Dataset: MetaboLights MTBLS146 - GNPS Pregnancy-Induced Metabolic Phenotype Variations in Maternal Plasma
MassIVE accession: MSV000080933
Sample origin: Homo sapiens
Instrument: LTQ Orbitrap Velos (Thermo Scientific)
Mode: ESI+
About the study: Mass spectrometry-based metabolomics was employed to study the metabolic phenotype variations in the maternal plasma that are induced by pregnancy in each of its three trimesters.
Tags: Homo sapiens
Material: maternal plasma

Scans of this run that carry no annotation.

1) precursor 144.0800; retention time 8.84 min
Mass,relative abundance (%)
117.0650,100
112.0857,84
127.1250,30
100.0182,9
101.0985,6
118.1307,5
128.0025,4
56.9923,4
111.1436,3
71.0969,2

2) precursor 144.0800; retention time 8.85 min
Mass,relative abundance (%)
117.0853,100
127.1414,30
117.9214,24
98.1038,22
126.1132,15
111.1123,8
99.1153,7
85.0231,2

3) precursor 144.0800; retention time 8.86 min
Mass,relative abundance (%)
117.1520,100
112.0719,57
127.0849,40
99.0913,33
128.1193,10
102.0675,7
105.9706,5
88.0732,4
99.9478,3
130.0176,2

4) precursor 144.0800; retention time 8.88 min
Mass,relative abundance (%)
111.9683,100
98.1332,88
126.1025,13
101.0771,10
99.9194,8
102.0962,7
54.9634,3

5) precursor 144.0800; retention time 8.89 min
Mass,relative abundance (%)
127.0624,100
112.0659,74
116.0718,72
111.1330,28
126.0081,24
84.1077,19
101.1069,17
128.0801,11
99.0082,9
85.0323,7
74.0912,5
97.0728,5

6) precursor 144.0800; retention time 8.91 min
Mass,relative abundance (%)
112.0975,100
98.0982,81
127.0963,58
84.1103,52
118.1184,27
102.1062,23
100.8677,15
99.0459,13
129.0599,12
128.1654,7

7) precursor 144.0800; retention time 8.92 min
Mass,relative abundance (%)
117.0811,100
127.1376,32
115.0465,16
84.0967,12
98.1175,9
113.1225,7
81.0780,6
57.0340,5
103.1138,4
101.0293,3
100.0070,3

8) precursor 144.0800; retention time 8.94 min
Mass,relative abundance (%)
117.0785,100
112.1520,34
127.1388,26
116.0927,12
114.9789,12
96.1236,8
101.0236,8
118.0371,8
109.0837,7
102.0860,7
141.1284,5
83.0303,3
111.0402,3
59.0301,2

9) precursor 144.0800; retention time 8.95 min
Mass,relative abundance (%)
127.0235,100
112.1470,88
117.0557,77
116.0461,21
111.0195,11
100.0961,11
102.0889,11
88.1011,9
113.0183,8
126.0954,7
129.1022,6
109.0628,5
71.0955,5
85.0722,4
99.0708,3
114.9793,3

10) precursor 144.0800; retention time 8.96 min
Mass,relative abundance (%)
117.1490,100
112.1318,92
84.0061,28
127.1172,26
111.1136,19
101.0435,13
128.0832,6
113.0006,6
85.0818,5
101.9166,4
60.0555,3
95.0920,3
86.1102,3

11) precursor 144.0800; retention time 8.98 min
Mass,relative abundance (%)
112.0717,100
117.1165,93
84.0691,77
116.1041,70
101.0989,36
127.1115,32
118.1341,26
125.1235,21
84.9940,20
100.0706,19
88.0784,9
108.1226,8
115.0394,6
128.9668,6
97.0927,4

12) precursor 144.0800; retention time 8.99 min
Mass,relative abundance (%)
112.1080,100
117.1464,45
127.0399,41
116.0611,37
126.1242,24
115.1387,19
102.1077,18
99.1213,18
101.0210,15
67.0340,8
111.0653,6
128.0390,6
118.0424,5
129.1198,4
85.0893,3

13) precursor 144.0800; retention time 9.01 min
Mass,relative abundance (%)
112.0915,100
127.1484,30
117.0540,27
99.0261,25
126.1361,16
102.1380,14
101.0682,11
108.9883,7
111.0268,6
90.0626,5
88.1059,5
100.0135,5
68.0665,4
70.0878,3
112.9883,3
108.1008,3

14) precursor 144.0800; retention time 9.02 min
Mass,relative abundance (%)
127.0901,100
117.1033,94
116.0796,48
84.1086,42
126.1262,40
101.0397,23
115.0285,20
85.0086,17
88.0800,16
114.0551,13
100.0075,7
113.0471,5
129.1039,5
128.0847,5
103.0546,3
83.1002,3
107.0132,2

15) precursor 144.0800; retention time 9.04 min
Mass,relative abundance (%)
112.1521,100
127.0899,62
117.1470,46
99.0589,35
101.0522,28
116.1177,27
102.1347,25
111.0838,16
109.0750,12
115.0973,11
99.9825,8
125.0521,7
85.0233,5
81.0051,4
129.1129,3
130.8683,3
69.0305,3
112.9508,3
103.1204,2

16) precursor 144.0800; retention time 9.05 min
Mass,relative abundance (%)
112.1449,100
98.1045,58
127.1510,54
126.1152,36
117.1578,21
101.0731,19
111.1163,12
100.1122,9
113.1169,8
127.9557,4
86.1044,3

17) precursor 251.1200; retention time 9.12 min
Mass,relative abundance (%)
222.9853,100
219.0043,19
233.1303,16
204.9637,12
206.9916,6
191.0019,5
209.1057,3
237.0502,3
193.1077,3
223.7668,2

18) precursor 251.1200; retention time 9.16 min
Mass,relative abundance (%)
222.9936,100
218.9631,21
233.1238,12
205.0668,12
190.9436,5
207.0569,4
237.0509,3
209.0492,3

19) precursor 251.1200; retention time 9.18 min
Mass,relative abundance (%)
222.9747,100
219.0289,22
233.1364,12
205.0413,10
207.1137,6
190.9574,5
209.0298,4
237.0708,3
206.1039,2

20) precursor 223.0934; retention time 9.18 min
Mass,relative abundance (%)
190.9480,100
204.9871,91
165.1464,25
178.1099,20
163.0993,17
195.0496,17
204.0511,16
177.0880,15
179.0646,13
209.0423,11
149.1028,10
193.0627,9
206.9942,9
181.1830,6
190.1796,6
192.0667,6
166.1586,5
206.1410,4
167.1112,4
187.1220,4
180.1061,4
208.2065,4

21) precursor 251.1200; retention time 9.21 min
Mass,relative abundance (%)
223.0109,100
219.0002,19
233.2526,11
205.0762,9
209.0977,5
191.0443,4
207.0300,3
206.1645,2

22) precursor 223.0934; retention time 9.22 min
Mass,relative abundance (%)
205.0265,100
190.9746,90
165.1820,26
178.1429,17
179.2115,16
177.1441,15
195.1437,13
149.0813,12
204.1157,11
163.1427,11
209.0817,8
206.8314,8
166.2108,6
167.0592,5
181.1179,5
193.0277,5
192.0852,5
159.1751,5
190.0823,4
151.1640,4
180.2158,4
161.1221,3

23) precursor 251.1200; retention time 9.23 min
Mass,relative abundance (%)
223.0280,100
218.9903,22
233.1041,11
204.9955,10
206.9886,6
191.0001,5
209.1136,5
237.0492,3

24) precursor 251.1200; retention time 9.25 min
Mass,relative abundance (%)
223.0508,100
218.9834,20
233.1351,11
204.9610,9
207.0967,6
191.0629,5
237.0535,4
208.9854,4
206.1867,2
221.1086,2

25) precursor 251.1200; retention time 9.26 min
Mass,relative abundance (%)
223.0255,100
218.9997,18
233.1341,10
204.9476,9
191.0481,5
209.0611,5
207.0236,5
237.0666,2

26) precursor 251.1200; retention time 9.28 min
Mass,relative abundance (%)
223.0424,100
219.0511,21
233.0956,12
205.0041,10
207.0568,5
209.0851,5
191.0041,5
237.0323,2

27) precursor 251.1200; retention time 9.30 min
Mass,relative abundance (%)
223.0499,100
219.0040,18
233.1240,13
205.1045,8
191.0211,6
209.1032,5
207.0323,4
237.1060,2

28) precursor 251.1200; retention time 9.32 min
Mass,relative abundance (%)
223.0030,100
218.9965,19
233.0716,12
204.9653,8
206.9924,5
190.9769,4
209.0457,3
237.0212,2

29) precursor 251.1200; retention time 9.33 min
Mass,relative abundance (%)
223.0250,100
218.9984,18
233.1157,12
205.0182,11
207.0290,5
190.9758,4
209.0975,4
147.1167,3

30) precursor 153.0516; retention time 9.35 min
Mass,relative abundance (%)
121.0790,100
135.0911,79
125.0770,41
111.1056,15
139.0469,9
97.0931,7
123.1264,4

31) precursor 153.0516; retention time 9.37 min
Mass,relative abundance (%)
121.0471,100
135.0608,78
125.0359,43
111.0993,12
107.1316,12
139.0772,9
93.0908,7
136.0014,5
97.1170,4
83.0898,3

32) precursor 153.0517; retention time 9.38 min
Mass,relative abundance (%)
121.0349,100
135.0627,63
125.1153,31
111.0368,15
107.1327,11
93.0858,9
139.0291,7
109.1282,6
95.0930,4
97.0691,4
123.0607,3
136.0944,2

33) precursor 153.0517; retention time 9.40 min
Mass,relative abundance (%)
121.0163,100
135.0492,60
125.0310,31
93.0465,10
111.1078,10
139.1183,7
109.1153,6
97.1284,4
83.1077,3
123.1651,3
136.1180,2
81.0833,2

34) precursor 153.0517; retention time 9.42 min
Mass,relative abundance (%)
121.0638,100
135.0829,72
125.0762,38
111.1392,14
139.0952,8
95.0851,4
123.0369,3

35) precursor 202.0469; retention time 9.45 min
Mass,relative abundance (%)
184.0726,100
130.0215,78
156.0305,75
171.9637,27
129.0493,24
170.0414,14
174.1251,13
113.0963,9
145.9945,8
111.1160,7
173.1616,6
185.0392,5
187.1928,5
160.1468,5
159.0751,4
70.0729,4
134.0447,4
115.1488,4
166.1601,4
148.1849,3
88.0911,3
155.1772,3

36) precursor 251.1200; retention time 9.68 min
Mass,relative abundance (%)
223.0148,100
218.9646,14
233.0913,10
204.9239,5
190.9416,4
207.0305,4
209.0056,4
236.9980,2

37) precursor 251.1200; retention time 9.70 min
Mass,relative abundance (%)
222.9554,100
219.0001,12
233.0682,10
190.9918,5
204.9619,5
207.0229,5
209.0035,4

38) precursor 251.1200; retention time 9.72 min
Mass,relative abundance (%)
222.9782,100
219.0236,13
233.1380,10
204.9860,5
207.0258,5
190.9663,5
209.0256,3
237.0091,2

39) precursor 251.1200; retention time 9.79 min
Mass,relative abundance (%)
223.0226,100
219.0462,14
233.1011,10
204.9857,5
207.0861,5
190.9820,4
209.0052,4

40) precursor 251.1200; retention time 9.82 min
Mass,relative abundance (%)
222.9697,100
218.9707,12
233.1091,10
204.9552,5
190.9826,5
207.0016,4
209.0029,3

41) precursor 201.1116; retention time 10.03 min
Mass,relative abundance (%)
183.0741,100
129.0488,91
111.0728,29
173.0797,13
169.0567,10
159.0992,9
147.0537,7
155.0922,6
157.0676,5
101.1166,5
170.9931,3
165.2072,2
186.0453,2
184.1606,2

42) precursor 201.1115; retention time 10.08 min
Mass,relative abundance (%)
129.0619,100
183.1210,98
111.0943,30
173.0762,15
169.0564,10
147.1689,7
159.0822,6
155.0486,6
101.1351,5
157.1475,3
165.1290,3
171.0735,3
184.1643,2

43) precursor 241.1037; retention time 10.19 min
Mass,relative abundance (%)
180.1096,100
222.1378,94
223.1726,75
194.1044,58
181.0948,49
195.0902,38
209.1321,38
179.1190,30
197.0902,25
213.0931,16
193.1169,14
131.1651,10
185.2050,10
221.1270,8
226.1787,5
212.1854,5
208.2002,4
171.1930,4
225.2016,4
198.2375,4
224.1830,4
211.1696,3

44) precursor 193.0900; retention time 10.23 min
Mass,relative abundance (%)
165.0688,100
175.1088,52
147.1034,42
149.1317,33
151.0670,31
93.1097,13
121.1084,13
119.1410,12
161.0580,8
91.1037,7
133.1038,5
131.1327,5
129.0782,4
79.0840,3
166.0150,2
148.1356,2
139.1225,2
163.1170,2
178.0730,2

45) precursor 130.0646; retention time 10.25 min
Mass,relative abundance (%)
84.0829,100
102.0838,41
86.9692,21
86.1061,15
98.1305,9
103.1330,8
101.0904,8
99.0884,6
110.1008,2
82.9886,2

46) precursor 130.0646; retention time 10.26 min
Mass,relative abundance (%)
84.0999,100
87.0563,29
112.1139,23
103.1253,18
113.1439,17
98.1311,16
86.0965,14
101.0974,10

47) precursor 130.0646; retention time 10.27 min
Mass,relative abundance (%)
84.0870,100
87.1032,43
112.1053,30
85.1005,16
103.1361,16
99.0773,15
113.0136,7
101.0378,5
97.0523,4
120.8453,2

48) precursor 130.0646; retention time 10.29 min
Mass,relative abundance (%)
84.0686,100
74.0836,54
102.1410,50
87.0585,35
85.0031,10
98.1195,9
103.0878,7
101.0658,5
83.0276,4
108.9470,3
70.0959,3
110.1255,3
99.1265,2

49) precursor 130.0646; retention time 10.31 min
Mass,relative abundance (%)
102.1155,100
86.9852,73
112.0788,70
103.1373,45
88.0814,40
86.0081,39
85.0790,34
98.1334,30
99.0147,24
100.1032,11
97.0661,10
108.9933,5
55.9896,3
115.0883,2

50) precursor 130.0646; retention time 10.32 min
Mass,relative abundance (%)
84.0493,100
74.0443,36
102.1346,32
112.0960,25
87.0759,24
88.1136,15
113.1204,12
86.0683,9
85.1043,9
98.1255,7
103.1307,5
100.1284,4
99.0400,3
70.0895,3
97.0462,3
101.0750,2

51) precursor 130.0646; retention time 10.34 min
Mass,relative abundance (%)
84.0594,100
102.0606,53
74.0779,36
112.0501,27
87.0114,24
86.0970,14
103.1009,13
113.1325,9
85.0921,9
99.0999,8
101.0939,3
69.0830,2

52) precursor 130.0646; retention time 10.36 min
Mass,relative abundance (%)
84.0984,100
87.0418,37
86.1101,21
112.1345,20
103.0570,5
101.0172,4

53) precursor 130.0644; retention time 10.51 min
Mass,relative abundance (%)
112.1392,100
87.0069,80
86.0791,62
113.1333,47
95.1245,13
103.1375,11
97.1131,5
111.0154,5
109.0679,5
105.1358,4

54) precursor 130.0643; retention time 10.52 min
Mass,relative abundance (%)
84.0673,100
102.1219,75
86.9989,55
86.0727,20
88.1195,13
85.1064,12
113.0768,10
97.1290,5
99.0879,4
100.8613,3
58.0773,3
91.0875,2

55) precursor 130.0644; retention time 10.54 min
Mass,relative abundance (%)
84.1122,100
87.0935,48
112.1514,19
88.0421,18
113.1234,14
85.0638,13
103.0970,12
91.0798,5
116.0228,3
115.0373,2

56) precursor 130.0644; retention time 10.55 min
Mass,relative abundance (%)
87.0379,100
112.0845,58
88.1086,48
86.0734,32
85.0773,21
91.1267,19
103.1080,11
100.0358,10
101.0985,7
110.1256,7
72.0954,7
56.0844,6
114.0130,6

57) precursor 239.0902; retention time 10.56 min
Mass,relative abundance (%)
179.0658,100
221.0761,86
193.0561,58

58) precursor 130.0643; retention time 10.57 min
Mass,relative abundance (%)
87.0462,100
112.1481,88
86.0743,52
99.1384,46
98.0875,41
85.0592,24
58.0137,17
96.9030,9
110.0249,6
114.0234,5
89.1122,4

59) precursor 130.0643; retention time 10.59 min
Mass,relative abundance (%)
84.0938,100
112.1190,42
87.0526,42
103.1293,7
101.0127,5
117.0989,4
111.0836,3
115.0936,3
90.9495,3
121.0831,3
115.9749,2

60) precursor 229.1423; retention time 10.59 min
Mass,relative abundance (%)
211.1475,100
129.1034,39
147.0923,38
193.1011,12
197.0920,8
111.1157,8
212.1341,5
141.0825,4
187.1807,4
201.0324,2
169.1041,2
116.9907,2
